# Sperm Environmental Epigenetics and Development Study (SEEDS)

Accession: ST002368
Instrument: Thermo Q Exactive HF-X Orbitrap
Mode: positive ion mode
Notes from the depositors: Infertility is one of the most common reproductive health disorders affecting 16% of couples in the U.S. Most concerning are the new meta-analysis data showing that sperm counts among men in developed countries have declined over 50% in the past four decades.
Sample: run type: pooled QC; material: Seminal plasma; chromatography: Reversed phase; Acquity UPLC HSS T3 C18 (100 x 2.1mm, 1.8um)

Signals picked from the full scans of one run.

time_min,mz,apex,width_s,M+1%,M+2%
4.34,433.193,2.7e7,4,-,-
4.34,353.192,2.1e7,6,-,-
4.34,609.807,1.9e7,7,62,-
4.34,481.544,1.4e7,7,67,-
4.34,361.410,9.2e6,10,-,-
4.34,476.222,8.7e6,10,53,-
4.34,486.868,8.0e6,10,-,-
4.34,486.532,5.3e6,10,-,-
4.34,117.222,5.2e6,7,-,-
4.34,365.403,4.7e6,7,-,-
4.34,477.242,4.2e6,9,-,-
4.34,713.831,3.3e6,7,-,-
4.34,194.118,2.5e6,7,-,-
4.34,342.861,2.5e6,6,44,-
4.34,462.892,2.0e6,10,-,-
4.34,412.194,1.7e6,4,-,-
4.36,482.249,6.1e6,4,-,-
4.36,481.998,4.8e6,6,-,-
4.36,517.244,4.6e6,4,-,-
4.36,642.329,3.5e6,6,-,-
4.38,350.178,9.2e6,7,50,-
4.38,516.782,6.1e6,7,55,-
4.38,84.381,5.5e6,7,-,-
4.38,355.502,3.4e6,6,49,-
4.38,84.382,3.3e6,7,-,-
4.38,84.464,2.9e6,6,-,-
4.38,391.547,2.1e6,7,65,-
4.38,84.465,1.8e6,6,-,-
4.38,126.445,1.1e6,6,-,-
4.38,457.568,8.2e5,6,-,-
4.41,616.306,1.3e7,6,87,-
4.41,524.764,9.5e5,7,-,-
4.43,565.013,2.6e6,5,86,-
4.45,247.129,4.1e6,10,-,-
4.45,565.264,2.8e6,7,-,-
4.45,753.350,1.2e6,5,-,-
4.45,565.765,8.7e5,7,-,-
4.47,520.516,2.7e7,7,-,-
4.47,132.081,2.5e7,4,-,-
4.47,160.076,6.4e6,5,-,-
4.47,117.057,6.0e6,4,-,-
4.47,91.054,3.6e6,5,-,-
4.52,482.245,1.9e7,7,48,-
4.52,482.495,1.7e7,7,-,-
4.52,458.521,1.1e7,4,72,-
4.52,642.657,1.0e7,7,89,-
4.52,679.296,5.1e6,4,-,-
4.52,463.845,5.1e6,4,-,-
4.52,482.997,3.3e6,6,-,-
4.52,385.256,1.7e6,12,-,-
4.52,521.240,1.7e6,8,-,-
4.52,571.281,1.7e6,7,130,-
4.52,520.989,1.4e6,5,-,-
4.52,694.650,1.2e6,5,-,-
4.54,116.071,1.7e7,4,-,-
4.54,86.096,9.0e6,6,-,-
4.54,433.193,2.2e6,4,-,-
4.56,409.554,2.2e6,6,-,-
4.59,219.054,4.0e6,6,-,-
4.59,445.040,3.5e6,7,-,-
4.59,120.066,1.9e6,7,-,-
4.59,445.240,1.9e6,4,-,-
4.61,343.161,1.6e7,7,-,-
4.61,124.039,1.5e7,6,-,-
4.61,434.215,1.4e7,6,-,-
4.61,457.302,5.4e6,4,-,-
4.61,129.055,1.1e6,28,-,-
4.61,96.044,1.1e6,6,-,-
4.61,70.065,8.4e5,6,-,-
4.63,87.100,1.3e6,16,-,-
4.63,569.273,9.6e5,7,-,-
4.66,229.149,6.4e6,14,-,-
4.66,229.146,2.5e6,17,-,-
4.66,229.134,1.8e6,10,-,-
4.66,229.142,1.2e6,13,-,-
4.66,229.090,1.0e6,14,-,-
4.68,115.075,1.9e6,4,-,-
4.68,137.060,1.7e6,6,-,-
4.68,153.052,1.3e6,10,-,-
4.68,113.060,1.0e6,23,-,-
4.70,86.096,2.5e7,10,-,-
4.70,149.012,2.3e7,40,-,-
4.70,173.029,1.5e7,87,-,-
4.70,549.246,1.4e7,6,-,-
4.70,134.997,1.2e7,9,-,-
4.70,549.497,6.9e6,6,-,-
4.70,230.152,6.2e6,14,10,11
4.70,479.284,3.8e6,13,31,-
4.70,549.748,3.0e6,7,-,-
4.70,731.993,2.7e6,7,-,-
4.70,273.118,2.3e6,9,-,-
4.70,229.372,1.6e6,11,-,-
4.70,70.065,1.3e6,9,-,-
4.70,228.937,1.2e6,7,-,-
4.70,501.266,1.2e6,7,-,-
4.73,237.079,3.8e6,268,-,-
4.73,127.039,3.0e6,37,-,-
4.73,277.650,1.3e6,7,-,-
4.75,555.793,7.7e6,4,-,-
4.75,293.142,9.3e5,9,-,-
